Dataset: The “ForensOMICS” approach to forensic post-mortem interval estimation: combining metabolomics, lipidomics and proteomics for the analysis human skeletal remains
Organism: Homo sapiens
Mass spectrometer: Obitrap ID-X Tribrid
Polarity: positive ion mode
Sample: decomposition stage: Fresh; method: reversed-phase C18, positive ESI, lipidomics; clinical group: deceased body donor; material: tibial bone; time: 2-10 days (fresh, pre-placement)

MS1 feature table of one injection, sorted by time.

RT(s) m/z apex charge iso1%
706 837.696 1.1e6 1 68
706 978.836 1.1e6 1 66
706 891.706 7.2e5 1 74
706 937.770 6.0e5 - -
706 700.630 5.4e5 - -
707 906.775 7.9e5 - -
707 934.807 6.9e5 - -
707 513.389 6.8e5 - -
707 932.791 6.2e5 1 71
707 419.318 5.8e5 - -
707 908.788 5.4e5 - -
709 863.712 9.1e5 1 66
709 708.514 8.2e5 - -
710 792.710 3.4e6 1 59
711 912.805 2.4e6 1 67
712 948.804 2.0e6 1 66
712 557.415 1.3e6 - -
712 976.835 1.1e6 1 70
713 927.743 9.3e5 1 64
715 799.681 2.4e6 1 56
715 938.782 1.1e6 1 57
715 836.770 7.8e5 1 57
715 841.671 7.3e5 1 55
716 862.786 1.3e6 1 61
716 948.860 1.2e6 1 66
716 894.813 8.9e5 1 60
716 890.781 5.1e5 - -
716 521.458 7.8e5 1 40
717 820.667 7.5e5 - -
719 832.741 1.6e6 - -
719 919.820 1.5e6 - -
719 835.588 1.4e6 - -
719 879.614 8.7e5 1 46
719 923.640 6.4e5 - -
719 888.801 1.8e6 1 65
719 857.601 1.1e6 1 37
719 822.073 9.5e5 - -
719 547.474 9.0e5 - -
719 876.663 5.9e5 - -
719 749.040 5.9e5 - -
719 917.830 5.4e5 - -
719 901.627 5.4e5 - -
719 891.815 5.3e5 - -
719 1081.802 5.1e5 - -
720 847.664 1.7e6 - -
720 575.505 9.9e5 1 39
720 549.489 8.9e5 1 54
720 867.685 8.1e5 - -
720 868.688 7.9e5 - -
720 920.693 7.1e5 - -
720 916.799 6.6e5 - -
720 573.490 5.9e5 - -
720 839.857 7.0e5 - -
721 425.369 5.6e5 - -
721 821.573 6.8e5 - -
722 880.116 1.0e6 - -
723 870.756 3.4e6 - -
723 844.741 3.0e6 - -
723 913.801 6.7e5 - -
724 865.551 9.3e5 - -
724 880.083 7.1e5 - -
724 881.106 6.1e5 - -
724 906.435 5.8e5 - -
724 910.790 5.5e5 - -
724 941.838 6.1e5 - -
724 891.238 5.2e5 - -
725 943.845 7.6e5 - -
725 919.716 7.1e5 - -
726 884.771 8.3e5 1 38
726 818.725 2.4e6 - -
726 896.772 2.1e6 - -
726 870.756 2.1e6 - -
726 948.803 1.5e6 1 88
726 893.701 7.1e5 - -
727 932.830 1.2e6 1 51
727 1037.776 5.4e5 - -
727 924.141 5.4e5 - -
727 940.833 1.1e6 - -
727 959.850 8.0e5 1 69
728 906.774 9.2e5 - -
728 918.814 7.7e5 - -
730 958.845 9.7e5 - -
730 563.070 5.6e5 - -
731 782.725 2.3e6 1 42
731 813.696 9.5e5 1 47
731 505.392 6.3e5 1 25
732 839.712 2.2e6 1 57
735 891.743 1.6e6 1 62
735 881.701 7.1e5 1 46
736 978.850 1.9e6 1 71
738 912.803 1.8e6 1 78
739 903.743 2.6e6 1 56
739 929.759 1.8e6 1 62
739 940.835 1.2e6 1 65
739 557.415 9.1e5 - -
739 548.395 6.0e5 - -
740 513.389 5.6e5 - -
740 549.418 1.4e6 - -
740 571.932 1.1e6 - -
740 708.514 7.1e5 - -
741 579.428 1.2e6 - -
741 535.402 7.5e5 - -
741 527.906 5.6e5 2 46
742 820.740 1.2e6 - -
742 869.701 6.0e5 1 69
742 858.604 5.7e5 - -
742 934.807 5.3e5 - -
742 535.904 5.1e5 - -
743 895.716 5.4e5 - -
744 854.730 3.0e6 1 40
745 1168.850 8.8e5 - -
745 843.587 8.0e5 - -
745 849.065 6.4e5 - -
745 549.490 2.0e6 1 42
745 891.819 8.9e5 - -
746 827.712 2.0e6 1 72
746 576.508 1.1e6 - -
746 902.129 6.7e5 - -
746 964.715 6.4e5 - -
746 432.282 5.5e5 - -
747 1124.824 1.4e6 - -
747 814.579 1.3e6 - -
747 858.104 1.2e6 2 69
747 1080.798 1.1e6 - -
747 603.536 9.8e5 - -
747 800.561 6.9e5 - -
747 421.354 5.3e5 - -
747 575.505 2.3e6 - -
747 577.520 1.4e6 1 41
747 792.566 1.3e6 - -
747 866.102 8.5e5 - -
747 570.422 6.8e5 - -
747 778.550 5.4e5 - -
748 992.749 9.3e5 - -
748 875.920 1.1e6 - -
748 945.858 9.5e5 - -
748 879.613 8.8e5 2 129
748 822.073 8.4e5 - -
748 948.724 8.1e5 - -
748 716.517 5.6e5 - -
749 601.521 1.9e6 1 47
749 908.482 8.7e5 - -
749 867.534 1.6e6 - -
749 882.132 1.5e6 - -
750 876.664 5.8e5 - -
751 638.475 1.2e6 - -
751 672.491 5.3e5 - -
751 881.749 1.3e6 - -
751 860.769 9.8e5 - -
751 1184.845 5.9e5 - -
752 907.767 1.1e6 - -
752 844.088 7.8e5 - -
752 727.028 5.4e5 - -
753 951.817 8.3e5 - -
753 882.118 6.8e5 - -
753 1125.831 5.2e5 - -
755 950.817 8.3e5 - -
757 846.756 2.1e6 - -
757 872.772 2.1e6 - -
757 932.786 1.2e6 - -
757 934.806 9.2e5 - -
757 930.778 6.6e5 - -
757 527.906 6.0e5 - -
758 956.859 1.1e6 - -
758 756.537 6.1e5 - -
758 594.447 5.3e5 - -
759 870.755 2.9e6 - -
759 860.772 2.5e6 1 66
759 834.756 2.1e6 1 65
759 593.946 1.9e6 - -
759 886.787 1.3e6 1 69
759 925.804 1.3e6 - -
759 527.404 1.3e6 - -
759 796.739 1.2e6 - -
759 535.402 9.3e5 - -
759 408.370 7.0e5 1 28
759 592.756 6.6e5 - -
759 683.001 6.3e5 - -
759 1008.743 6.1e5 1 62
759 388.256 5.1e5 - -
760 980.866 1.4e6 1 75
760 883.717 5.7e5 - -
760 577.746 5.1e5 - -
761 810.757 2.0e6 1 50
761 841.727 1.7e6 1 50
761 557.917 7.3e5 - -
761 780.746 6.8e5 1 65
761 548.395 6.3e5 - -
762 549.418 1.3e6 - -
763 893.759 3.0e6 1 62
763 942.850 2.3e6 1 73
763 806.762 8.1e5 1 59
763 708.514 6.2e5 1 46
763 919.774 5.1e5 1 55
764 601.441 1.5e6 - -
764 549.919 8.4e5 - -
764 832.777 6.3e5 1 67
764 419.318 6.1e5 - -
764 732.549 9.6e5 - -
764 818.725 8.4e5 - -
764 844.741 7.2e5 - -
764 578.080 6.6e5 - -
764 513.389 6.5e5 - -
764 844.088 6.3e5 - -
764 924.801 6.2e5 - -
764 923.640 5.5e5 - -
764 689.527 5.3e5 - -
764 422.386 5.2e5 - -
766 535.904 5.2e5 - -
768 932.788 2.6e6 1 51
768 820.741 2.3e6 1 61
768 906.774 2.3e6 - -
768 822.756 2.2e6 1 56
768 898.788 2.0e6 1 67
768 905.762 1.7e6 - -
768 931.776 1.7e6 - -
768 663.456 1.4e6 1 42
768 934.807 1.3e6 1 48
768 680.482 9.6e5 - -
768 958.806 5.1e5 - -
769 776.575 5.5e5 - -
770 909.781 8.9e5 - -
770 923.747 7.4e5 1 70
771 897.734 6.7e5 - -
772 908.777 3.6e6 - -
772 959.885 5.4e5 - -
772 903.907 1.2e6 - -
774 816.642 5.3e5 - -
775 824.771 3.4e6 1 53
775 577.521 3.2e6 1 35
775 603.536 3.0e6 1 39
775 907.842 2.7e6 - -
775 903.134 8.0e5 - -
775 877.107 7.7e5 - -
775 672.492 7.4e5 - -
775 1140.820 5.5e5 - -
775 855.743 1.4e6 - -
775 856.746 1.3e6 - -
776 934.866 5.0e5 - -
778 895.228 8.0e5 - -
778 896.214 6.0e5 - -
778 943.844 5.1e5 - -
778 884.167 9.6e5 1 53
778 869.529 9.5e5 - -
778 910.513 9.4e5 - -
778 870.519 5.1e5 - -
781 923.746 6.6e5 1 63
782 956.864 2.1e6 1 67
782 884.808 6.4e5 1 72
783 838.787 1.4e6 1 69
784 858.793 1.5e6 1 64
785 832.777 8.0e5 - -
786 932.793 7.3e5 - -
786 926.817 6.8e5 - -
786 647.461 5.5e5 1 53
787 895.774 3.1e6 1 66
787 954.851 3.0e6 1 67
787 862.788 1.9e6 1 58
787 888.803 1.7e6 1 54
787 869.759 1.3e6 - -
787 982.881 8.7e5 1 77
788 921.790 8.5e5 1 65
788 834.793 1.9e6 1 59
789 952.817 3.6e6 - -
789 1168.852 3.6e6 1 96
789 992.748 3.5e6 1 84
789 816.641 3.5e6 1 32
789 870.757 3.5e6 - -
789 628.501 3.4e6 1 41
789 821.573 3.4e6 2 67
789 912.756 3.3e6 - -
789 901.627 3.3e6 - -
789 772.616 3.3e6 - -
789 1096.795 3.2e6 1 48
789 879.613 3.2e6 2 96
789 960.822 3.1e6 1 94
789 860.668 3.0e6 - -
789 1184.847 2.9e6 1 31
789 776.575 2.8e6 - -
789 1008.742 2.6e6 1 38
789 777.546 2.5e6 1 77
789 1052.769 2.5e6 1 58
789 820.600 2.5e6 - -
789 584.439 2.5e6 - -
789 920.690 2.4e6 1 39
789 526.396 2.3e6 - -
789 843.585 2.3e6 2 102
789 638.573 2.3e6 - -
789 964.716 2.2e6 - -
789 716.517 2.2e6 1 40
789 1140.822 2.1e6 - -
789 672.528 2.1e6 1 44
789 672.491 2.1e6 1 47
789 959.810 2.0e6 - -
789 658.476 2.0e6 - -
789 540.412 1.9e6 - -
789 924.141 1.9e6 - -
789 684.564 1.9e6 - -
789 760.579 1.8e6 - -
789 664.461 1.8e6 - -
789 832.636 1.8e6 1 53
789 888.113 1.7e6 - -
789 421.354 1.6e6 - -
789 734.524 1.6e6 - -
789 598.453 1.6e6 - -
789 380.338 1.6e6 - -
789 865.596 1.5e6 2 114
789 438.344 1.5e6 - -
789 922.668 1.5e6 - -
789 716.554 1.4e6 - -
789 744.585 1.4e6 - -
789 408.370 1.3e6 - -
789 717.556 1.3e6 - -
789 602.445 1.3e6 - -
789 668.484 1.3e6 2 102
789 945.653 1.2e6 2 103
789 788.611 1.2e6 - -
789 532.386 1.2e6 - -
789 683.001 1.2e6 - -
789 927.816 1.2e6 - -
789 391.343 1.1e6 - -
789 728.592 1.1e6 - -
789 452.323 1.1e6 - -
789 534.053 1.1e6 - -
789 629.468 1.1e6 - -
789 510.402 1.0e6 - -
789 554.428 1.0e6 - -
789 620.439 1.0e6 - -
789 488.361 9.2e5 - -
789 760.544 9.1e5 - -
789 583.412 8.6e5 - -
789 612.430 8.2e5 - -
789 554.392 8.1e5 - -
789 568.736 8.1e5 - -
790 808.777 1.7e6 1 43
790 519.044 5.5e5 3 58
791 880.757 3.6e6 - -
791 959.811 1.1e6 - -
791 855.745 9.8e5 - -
791 563.405 9.1e5 - -
791 913.755 7.5e5 - -
791 836.805 6.3e5 1 54
791 524.710 5.5e5 - -
791 568.402 5.2e5 - -
792 860.809 1.5e6 1 73
792 886.823 6.3e5 1 75
793 557.916 1.6e6 - -
793 871.758 1.1e6 - -
793 578.080 8.7e5 - -
793 622.107 8.7e5 - -
793 539.386 8.4e5 - -
793 607.430 6.6e5 - -
793 651.457 6.1e5 - -
793 636.782 5.1e5 - -
794 755.533 3.5e6 2 73
794 862.788 3.5e6 1 50
794 496.423 3.5e6 - -
794 794.725 3.3e6 1 56
794 926.814 2.5e6 1 67
794 452.360 2.2e6 - -
794 363.312 1.8e6 - -
794 380.339 1.7e6 - -
794 858.604 1.7e6 - -
794 834.756 1.6e6 - -
794 716.554 1.2e6 - -
794 866.101 1.2e6 - -
794 391.344 9.6e5 - -
794 889.808 9.5e5 - -
794 866.705 8.1e5 - -
794 921.833 6.4e5 - -
794 583.078 5.5e5 - -
794 623.455 3.4e6 2 66
794 452.396 2.6e6 1 29
794 645.969 2.5e6 - -
794 496.386 2.0e6 - -
794 879.614 1.8e6 1 45
794 628.465 1.7e6 - -
794 712.510 1.6e6 - -
794 1184.848 1.3e6 - -
794 690.498 1.3e6 - -
794 408.370 1.1e6 - -
794 432.282 9.5e5 - -
794 585.478 9.5e5 - -
794 1009.746 9.0e5 - -
794 438.344 7.9e5 - -
794 395.358 7.8e5 - -
794 683.001 7.6e5 - -
794 388.256 7.5e5 - -
794 408.334 7.4e5 - -
794 580.431 7.1e5 - -
794 444.334 6.4e5 - -
794 554.427 5.6e5 - -
794 553.727 5.2e5 - -
795 815.080 9.7e5 - -
795 572.434 8.1e5 - -
795 491.376 6.6e5 - -
795 422.386 6.3e5 - -
795 533.720 5.5e5 - -
795 903.748 3.5e6 - -
795 937.752 3.2e6 - -
